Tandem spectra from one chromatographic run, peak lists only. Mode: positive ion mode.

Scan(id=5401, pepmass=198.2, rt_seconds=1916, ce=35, data={66.7: 31, 79.0: 54, 82.9: 61, 93.1: 30, 94.9: 35, 96.9: 100, 98.1: 59, 111.1: 80, 128.0: 38, 179.7: 63})

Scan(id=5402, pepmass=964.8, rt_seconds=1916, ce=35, data={338.6: 100, 359.4: 49})

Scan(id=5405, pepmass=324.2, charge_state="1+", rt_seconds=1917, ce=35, data={268.2: 100})

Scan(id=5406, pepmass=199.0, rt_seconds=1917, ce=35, data={80.9: 29, 82.9: 45, 94.9: 18, 96.1: 17, 97.1: 42, 111.1: 29, 114.0: 35, 120.8: 37, 158.0: 100, 181.0: 70})

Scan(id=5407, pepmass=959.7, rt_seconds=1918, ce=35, data={574.1: 100})

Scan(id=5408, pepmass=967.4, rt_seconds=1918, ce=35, data={620.6: 100})

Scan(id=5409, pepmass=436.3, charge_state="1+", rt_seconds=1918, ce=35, data={149.9: 15, 260.9: 6, 297.2: 3, 390.9: 25, 391.6: 7, 392.3: 100, 399.1: 4, 419.0: 18, 423.9: 13})

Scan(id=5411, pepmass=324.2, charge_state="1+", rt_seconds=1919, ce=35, data={212.2: 3, 268.2: 100})

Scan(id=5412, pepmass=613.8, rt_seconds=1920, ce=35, data={299.1: 95, 358.3: 30, 455.1: 39, 552.7: 47, 571.8: 100, 596.4: 39, 605.4: 30, 610.5: 75})

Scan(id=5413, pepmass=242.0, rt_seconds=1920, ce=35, data={139.7: 4, 154.3: 4, 184.2: 4, 200.9: 100, 205.1: 3, 214.3: 6, 218.9: 7, 224.0: 21, 225.1: 5})

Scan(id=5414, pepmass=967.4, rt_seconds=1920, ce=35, data={518.8: 34, 900.4: 100})

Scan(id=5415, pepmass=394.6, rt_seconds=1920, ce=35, data={282.1: 41, 313.2: 28, 336.3: 32, 346.3: 21, 347.9: 29, 349.2: 36, 352.4: 18, 376.5: 57, 377.2: 56, 385.0: 100})

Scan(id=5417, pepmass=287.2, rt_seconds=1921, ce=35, data={161.0: 47, 163.2: 36, 174.9: 18, 199.3: 19, 222.9: 24, 225.3: 22, 241.0: 31, 246.0: 54, 260.4: 17, 269.1: 100})

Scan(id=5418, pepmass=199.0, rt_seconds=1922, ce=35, data={80.9: 14, 82.9: 25, 94.9: 13, 96.9: 19, 107.2: 14, 111.0: 21, 114.0: 21, 137.3: 16, 157.9: 100, 181.1: 53})

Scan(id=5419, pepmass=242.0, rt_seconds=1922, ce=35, data={196.0: 3, 200.8: 100, 206.2: 4, 210.0: 4, 219.0: 6})

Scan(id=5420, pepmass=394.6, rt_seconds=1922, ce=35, data={161.1: 76, 209.0: 39, 240.2: 27, 273.4: 37, 318.2: 35, 335.1: 48, 349.1: 100, 370.5: 96, 377.1: 90, 377.7: 29})

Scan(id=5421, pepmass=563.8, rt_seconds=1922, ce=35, data={249.7: 35, 254.3: 52, 291.0: 49, 312.9: 32, 528.2: 100, 541.0: 86})

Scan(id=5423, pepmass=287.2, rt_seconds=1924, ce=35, data={158.7: 13, 161.1: 27, 180.0: 62, 199.0: 62, 215.2: 23, 216.9: 100, 242.8: 23, 259.1: 39, 267.0: 72, 269.3: 86})

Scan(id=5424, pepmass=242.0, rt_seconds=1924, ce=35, data={110.8: 4, 142.0: 5, 171.0: 9, 200.9: 100, 210.2: 12, 223.2: 7, 224.4: 12})

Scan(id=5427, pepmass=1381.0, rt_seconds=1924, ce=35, data={483.9: 79, 484.8: 27, 855.3: 100, 863.4: 42, 957.1: 13})

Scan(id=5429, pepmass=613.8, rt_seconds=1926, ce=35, data={309.9: 25, 519.0: 41, 528.2: 100, 530.2: 15, 547.2: 41, 588.3: 61})

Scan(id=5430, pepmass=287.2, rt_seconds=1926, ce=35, data={161.1: 6, 199.2: 100, 214.8: 20, 225.1: 44, 246.0: 48, 250.8: 26, 269.1: 32, 271.4: 9})

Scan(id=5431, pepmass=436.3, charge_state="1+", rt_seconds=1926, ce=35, data={283.3: 9, 285.4: 11, 363.8: 8, 378.4: 19, 391.4: 21, 392.1: 100, 410.2: 11, 415.6: 22, 416.5: 44, 419.9: 28})

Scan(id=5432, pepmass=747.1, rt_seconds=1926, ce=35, data={235.5: 100, 704.7: 10, 735.7: 94})

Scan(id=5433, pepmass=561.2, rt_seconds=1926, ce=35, data={253.1: 100})

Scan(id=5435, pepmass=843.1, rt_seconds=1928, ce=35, data={743.9: 12, 748.3: 8, 781.1: 100})

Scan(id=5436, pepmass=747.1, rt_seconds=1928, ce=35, data={316.1: 59, 365.3: 100, 428.3: 51, 543.3: 49, 703.4: 19, 710.7: 49, 728.9: 73, 730.7: 49, 731.9: 69})

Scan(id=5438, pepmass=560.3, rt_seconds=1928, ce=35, data={450.9: 65, 494.9: 34, 496.9: 34, 504.8: 17, 513.7: 38, 522.1: 26, 524.2: 19, 542.8: 32, 543.5: 29, 548.3: 100})

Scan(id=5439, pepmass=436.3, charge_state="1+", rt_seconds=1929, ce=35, data={293.2: 10, 356.0: 5, 364.0: 8, 391.2: 25, 392.0: 100, 402.8: 11, 409.3: 7, 419.5: 18, 424.1: 15, 429.2: 16})

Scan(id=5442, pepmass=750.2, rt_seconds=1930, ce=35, data={613.6: 100, 732.4: 98})

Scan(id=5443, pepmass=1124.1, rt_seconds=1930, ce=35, data={988.0: 100})

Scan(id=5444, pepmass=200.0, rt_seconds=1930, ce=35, data={70.3: 12, 71.7: 15, 79.8: 43, 158.9: 79, 182.5: 100})

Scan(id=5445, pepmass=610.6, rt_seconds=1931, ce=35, data={255.1: 16, 355.0: 16, 406.3: 60, 571.9: 100, 593.7: 11})

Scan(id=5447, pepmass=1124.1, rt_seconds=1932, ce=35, data={504.5: 41, 584.7: 100, 879.2: 76})

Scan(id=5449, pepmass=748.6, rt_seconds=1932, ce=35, data={286.1: 100})

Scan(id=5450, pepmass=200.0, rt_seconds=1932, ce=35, data={84.2: 6, 90.4: 14, 138.2: 13, 149.1: 14, 158.8: 100})

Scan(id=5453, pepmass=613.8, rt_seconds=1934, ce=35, data={380.0: 18, 429.3: 100, 569.9: 76, 585.5: 40, 604.8: 46})

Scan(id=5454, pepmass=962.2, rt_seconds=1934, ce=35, data={266.6: 44, 714.8: 22, 744.4: 46, 883.5: 24, 934.9: 100, 962.1: 90})

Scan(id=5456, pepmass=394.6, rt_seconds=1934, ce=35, data={156.1: 26, 250.9: 20, 349.0: 100, 353.2: 76, 364.8: 60, 375.9: 52, 377.5: 56})

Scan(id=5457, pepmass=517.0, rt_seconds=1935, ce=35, data={493.9: 100})

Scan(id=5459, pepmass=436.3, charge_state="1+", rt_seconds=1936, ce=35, data={167.0: 3, 391.0: 100})

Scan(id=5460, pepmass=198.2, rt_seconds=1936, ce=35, data={68.9: 54, 79.0: 30, 81.0: 34, 82.9: 62, 95.0: 69, 97.0: 100, 107.0: 46, 121.0: 27, 156.9: 51, 180.1: 25})

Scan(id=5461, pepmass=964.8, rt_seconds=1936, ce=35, data={964.6: 100})

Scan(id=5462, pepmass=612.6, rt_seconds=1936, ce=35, data={368.2: 16, 461.1: 24, 518.2: 8, 566.0: 45, 567.1: 20, 584.3: 100, 603.9: 33})

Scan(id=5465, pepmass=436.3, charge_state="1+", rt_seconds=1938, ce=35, data={390.5: 15, 391.2: 100, 394.8: 4})

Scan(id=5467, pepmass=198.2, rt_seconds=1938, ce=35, data={80.9: 38, 83.1: 100, 84.0: 36, 86.0: 51, 90.9: 56, 107.0: 55, 109.0: 43, 111.2: 46, 139.3: 45, 156.8: 79})

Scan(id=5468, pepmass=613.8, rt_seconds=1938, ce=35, data={397.1: 100, 572.6: 68})

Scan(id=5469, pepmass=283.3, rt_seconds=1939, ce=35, data={128.9: 7, 133.2: 6, 141.1: 8, 154.8: 5, 177.0: 12, 213.0: 10, 227.1: 7, 242.0: 11, 247.3: 19, 265.3: 100})

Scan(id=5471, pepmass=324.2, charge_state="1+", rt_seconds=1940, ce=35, data={268.2: 100})

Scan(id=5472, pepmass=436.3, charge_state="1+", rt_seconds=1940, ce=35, data={172.3: 4, 257.1: 3, 302.2: 11, 390.9: 100})

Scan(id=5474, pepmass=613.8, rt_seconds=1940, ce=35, data={595.1: 100})

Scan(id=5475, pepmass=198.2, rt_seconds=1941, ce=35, data={69.2: 29, 83.2: 50, 96.9: 36, 99.9: 35, 107.1: 100, 110.9: 32, 121.0: 69, 125.1: 39, 127.9: 45, 156.9: 50})

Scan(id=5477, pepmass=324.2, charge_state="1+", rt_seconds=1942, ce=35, data={212.1: 4, 268.3: 100})

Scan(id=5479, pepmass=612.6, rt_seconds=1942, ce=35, data={266.3: 32, 440.7: 52, 474.5: 47, 544.4: 40, 550.3: 25, 587.9: 41, 591.7: 100})

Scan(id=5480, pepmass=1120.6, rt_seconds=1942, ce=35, data={355.5: 51, 990.2: 100, 1099.2: 98})

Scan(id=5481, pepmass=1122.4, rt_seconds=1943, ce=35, data={454.0: 20, 579.8: 8, 587.2: 21, 683.3: 17, 790.5: 9, 877.8: 23, 879.2: 16, 890.0: 49, 990.1: 77, 1122.2: 100})

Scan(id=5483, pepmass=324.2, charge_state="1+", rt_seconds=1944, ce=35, data={212.2: 3, 268.1: 100})

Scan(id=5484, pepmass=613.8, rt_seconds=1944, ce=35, data={510.7: 62, 592.7: 100})

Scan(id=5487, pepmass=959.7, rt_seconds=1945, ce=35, data={325.5: 100})

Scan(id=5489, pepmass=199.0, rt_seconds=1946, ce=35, data={67.1: 12, 83.0: 46, 85.8: 17, 94.9: 37, 97.0: 13, 108.0: 10, 139.0: 10, 158.0: 100, 163.1: 14, 181.2: 13})

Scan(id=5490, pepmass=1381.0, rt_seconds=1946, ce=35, data={477.9: 91, 1365.2: 100})

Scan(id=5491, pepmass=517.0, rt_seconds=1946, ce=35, data={328.4: 28, 456.4: 29, 496.1: 100, 499.4: 71})

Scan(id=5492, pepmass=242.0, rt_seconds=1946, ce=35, data={184.1: 11, 197.3: 18, 200.9: 100, 223.3: 11, 224.4: 21})

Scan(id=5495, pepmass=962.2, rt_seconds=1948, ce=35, data={819.8: 100})

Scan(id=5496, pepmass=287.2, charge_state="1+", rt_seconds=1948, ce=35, data={117.0: 16, 165.1: 12, 175.2: 80, 187.0: 14, 198.8: 60, 222.9: 100, 243.2: 7, 245.5: 32, 246.2: 73, 269.3: 68})

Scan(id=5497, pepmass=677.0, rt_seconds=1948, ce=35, data={376.3: 68, 636.6: 53, 658.9: 100})

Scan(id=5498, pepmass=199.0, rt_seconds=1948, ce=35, data={80.0: 15, 83.0: 12, 93.0: 18, 96.8: 22, 121.0: 11, 125.0: 19, 138.9: 18, 157.9: 86, 170.7: 41, 181.1: 100})

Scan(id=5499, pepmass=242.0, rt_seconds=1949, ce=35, data={83.2: 4, 147.2: 8, 149.1: 4, 178.2: 4, 195.8: 7, 197.1: 11, 200.9: 100, 213.8: 6, 224.0: 44})

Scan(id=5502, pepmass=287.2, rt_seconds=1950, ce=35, data={124.9: 72, 185.1: 56, 199.0: 22, 225.2: 41, 231.3: 21, 240.9: 78, 258.4: 65, 269.4: 100})

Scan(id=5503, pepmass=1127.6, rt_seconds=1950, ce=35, data={1109.2: 100})

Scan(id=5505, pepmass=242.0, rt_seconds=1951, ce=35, data={185.9: 3, 199.8: 16, 200.9: 100})

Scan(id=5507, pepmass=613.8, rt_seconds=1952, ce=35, data={398.9: 100, 557.7: 86, 568.1: 52})

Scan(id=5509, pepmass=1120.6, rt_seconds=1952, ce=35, data={500.8: 44, 728.5: 40, 911.4: 13, 934.3: 16, 957.4: 28, 1028.9: 100})

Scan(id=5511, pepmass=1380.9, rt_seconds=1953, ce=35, data={1304.1: 38, 1381.1: 100})

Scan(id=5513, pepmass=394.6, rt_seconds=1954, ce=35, data={319.3: 17, 336.9: 44, 339.2: 21, 341.1: 15, 351.0: 86, 353.2: 84, 359.0: 24, 364.1: 100, 376.3: 31, 394.4: 40})

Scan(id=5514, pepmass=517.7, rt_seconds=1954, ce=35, data={469.6: 64, 472.5: 79, 499.8: 100})

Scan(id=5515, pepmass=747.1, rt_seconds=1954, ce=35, data={735.5: 100})

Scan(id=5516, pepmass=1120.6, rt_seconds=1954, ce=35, data={645.5: 68, 871.8: 100})

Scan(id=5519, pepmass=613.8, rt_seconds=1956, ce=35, data={371.2: 84, 512.9: 13, 555.2: 43, 572.0: 54, 577.9: 100, 581.6: 16, 585.1: 18, 613.7: 46})

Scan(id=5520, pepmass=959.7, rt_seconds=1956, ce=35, data={431.5: 22, 617.3: 100, 913.4: 68})

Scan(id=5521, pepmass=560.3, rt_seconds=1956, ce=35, data={481.0: 95, 514.3: 36, 538.1: 100, 542.1: 61})

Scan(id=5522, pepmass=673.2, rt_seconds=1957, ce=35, data={389.9: 55, 399.1: 38, 408.0: 27, 528.6: 22, 555.0: 100, 607.2: 25, 654.9: 27, 655.9: 28})

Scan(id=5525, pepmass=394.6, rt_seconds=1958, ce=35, data={149.9: 20, 204.6: 25, 281.1: 40, 293.2: 17, 377.4: 100, 385.8: 91})

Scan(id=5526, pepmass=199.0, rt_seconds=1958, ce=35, data={95.1: 27, 97.0: 42, 100.2: 15, 110.9: 21, 125.1: 17, 139.1: 18, 154.1: 15, 157.9: 100, 169.3: 17, 181.0: 23})

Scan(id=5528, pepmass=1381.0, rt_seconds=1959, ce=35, data={406.7: 100, 535.7: 29, 979.6: 29})

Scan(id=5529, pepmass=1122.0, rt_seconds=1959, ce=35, data={546.2: 26, 566.1: 5, 757.0: 6, 778.1: 22, 789.9: 19, 879.2: 9, 890.3: 20, 989.9: 100, 991.2: 28, 1122.1: 29})

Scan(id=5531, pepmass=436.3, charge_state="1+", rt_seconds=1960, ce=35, data={391.0: 100, 404.4: 6, 409.5: 4})

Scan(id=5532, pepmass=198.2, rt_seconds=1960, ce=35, data={82.9: 22, 86.0: 21, 93.0: 38, 95.0: 57, 96.9: 100, 100.1: 26, 107.0: 41, 110.8: 41, 121.0: 67, 180.1: 36})

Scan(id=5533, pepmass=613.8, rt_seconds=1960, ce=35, data={412.7: 53, 531.8: 81, 567.3: 100, 572.6: 52, 575.1: 36})

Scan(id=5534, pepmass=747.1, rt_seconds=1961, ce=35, data={286.5: 18, 400.2: 25, 631.9: 38, 664.7: 50, 689.5: 29, 692.2: 9, 711.0: 45, 728.4: 11, 737.5: 100})

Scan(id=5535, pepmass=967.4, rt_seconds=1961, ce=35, data={617.3: 100})

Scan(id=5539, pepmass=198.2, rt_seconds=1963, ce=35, data={82.9: 100, 93.0: 36, 95.0: 33, 96.9: 94, 107.0: 75, 114.0: 31, 121.0: 29, 125.1: 25, 156.1: 30, 157.0: 35})

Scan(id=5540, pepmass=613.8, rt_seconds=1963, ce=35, data={512.9: 100, 555.7: 100, 568.1: 27, 569.0: 34, 572.8: 49, 577.4: 30, 595.3: 58, 599.2: 19, 602.4: 64})

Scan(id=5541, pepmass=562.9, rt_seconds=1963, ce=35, data={465.8: 16, 505.1: 30, 521.7: 53, 544.5: 100})

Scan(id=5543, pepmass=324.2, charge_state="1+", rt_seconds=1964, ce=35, data={268.2: 100})

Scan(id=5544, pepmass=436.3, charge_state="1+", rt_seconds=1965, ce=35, data={123.4: 4, 391.1: 100, 419.1: 5})

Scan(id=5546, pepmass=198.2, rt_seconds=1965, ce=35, data={81.0: 44, 82.9: 62, 94.9: 43, 97.0: 100, 107.0: 40, 110.8: 51, 121.1: 50, 128.1: 58, 139.1: 36, 180.1: 49})

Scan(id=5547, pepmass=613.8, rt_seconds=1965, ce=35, data={576.9: 100, 596.6: 36})

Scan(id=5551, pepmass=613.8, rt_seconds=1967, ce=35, data={423.3: 20, 485.1: 25, 547.5: 100, 567.2: 14})

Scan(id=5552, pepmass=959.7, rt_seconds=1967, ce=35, data={698.6: 36, 722.1: 85, 913.0: 24, 923.9: 30, 940.7: 100, 946.4: 34, 959.6: 34})

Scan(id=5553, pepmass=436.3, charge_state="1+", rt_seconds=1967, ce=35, data={224.5: 5, 349.3: 8, 378.4: 25, 390.9: 8, 391.6: 37, 392.2: 100, 395.2: 5, 411.4: 10, 414.7: 5, 423.5: 41})

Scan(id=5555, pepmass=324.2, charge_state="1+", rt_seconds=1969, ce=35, data={268.1: 100})

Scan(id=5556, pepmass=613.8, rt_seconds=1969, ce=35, data={357.3: 32, 389.0: 15, 484.2: 12, 523.8: 15, 551.8: 16, 565.2: 33, 567.2: 76, 595.0: 83, 595.7: 8, 596.5: 100})

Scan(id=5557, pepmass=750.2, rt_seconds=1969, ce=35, data={387.3: 20, 678.9: 58, 704.2: 47, 750.6: 100})

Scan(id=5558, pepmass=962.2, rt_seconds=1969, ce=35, data={905.5: 100, 938.3: 29})

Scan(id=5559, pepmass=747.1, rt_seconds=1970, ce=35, data={197.8: 87, 641.6: 77, 705.3: 21, 714.9: 100})

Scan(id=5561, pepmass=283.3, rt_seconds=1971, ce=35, data={107.1: 7, 132.9: 6, 135.1: 10, 157.3: 6, 177.0: 12, 185.0: 7, 191.2: 7, 213.3: 13, 247.2: 33, 265.2: 100})

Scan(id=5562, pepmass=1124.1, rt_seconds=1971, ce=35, data={536.0: 43, 878.2: 100})

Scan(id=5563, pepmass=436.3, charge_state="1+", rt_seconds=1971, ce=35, data={297.1: 6, 375.2: 4, 388.8: 3, 392.1: 100})

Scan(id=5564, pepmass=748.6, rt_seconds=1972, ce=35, data={262.6: 100, 288.4: 88, 710.2: 73, 748.7: 64})

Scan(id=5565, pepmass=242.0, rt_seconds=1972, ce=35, data={174.5: 4, 190.2: 8, 200.8: 100, 210.2: 9, 214.0: 7, 224.1: 25, 225.1: 7, 229.9: 5})

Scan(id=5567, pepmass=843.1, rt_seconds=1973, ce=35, data={586.6: 22, 744.8: 35, 761.1: 100})

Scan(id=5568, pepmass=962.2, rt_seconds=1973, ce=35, data={799.8: 26, 944.5: 100, 945.6: 29})

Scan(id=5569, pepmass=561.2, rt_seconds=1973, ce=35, data={328.5: 44, 503.1: 66, 543.7: 100})

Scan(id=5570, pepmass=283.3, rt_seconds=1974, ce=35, data={89.1: 9, 123.1: 11, 155.1: 11, 176.9: 27, 213.2: 11, 237.0: 12, 239.2: 10, 241.2: 8, 247.3: 31, 265.2: 100})

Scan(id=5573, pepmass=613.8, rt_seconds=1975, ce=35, data={435.5: 16, 454.4: 24, 478.8: 53, 492.1: 12, 519.2: 20, 566.7: 7, 568.7: 26, 572.6: 66, 575.5: 17, 596.1: 100})

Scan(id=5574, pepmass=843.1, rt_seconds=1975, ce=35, data={372.6: 13, 786.6: 32, 843.4: 100})

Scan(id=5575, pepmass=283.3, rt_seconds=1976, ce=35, data={124.9: 10, 133.1: 12, 149.0: 15, 171.0: 8, 209.4: 10, 213.0: 19, 241.2: 7, 242.1: 9, 247.3: 60, 265.1: 100})

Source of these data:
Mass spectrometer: LTQ-FT (Thermo Fisher Scientific)
Run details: a blank or control run
Title: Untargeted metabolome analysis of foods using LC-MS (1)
